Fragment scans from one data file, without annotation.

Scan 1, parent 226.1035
70.066 24
71.050 59
117.057 21
130.099 251
134.083 47
176.104 999
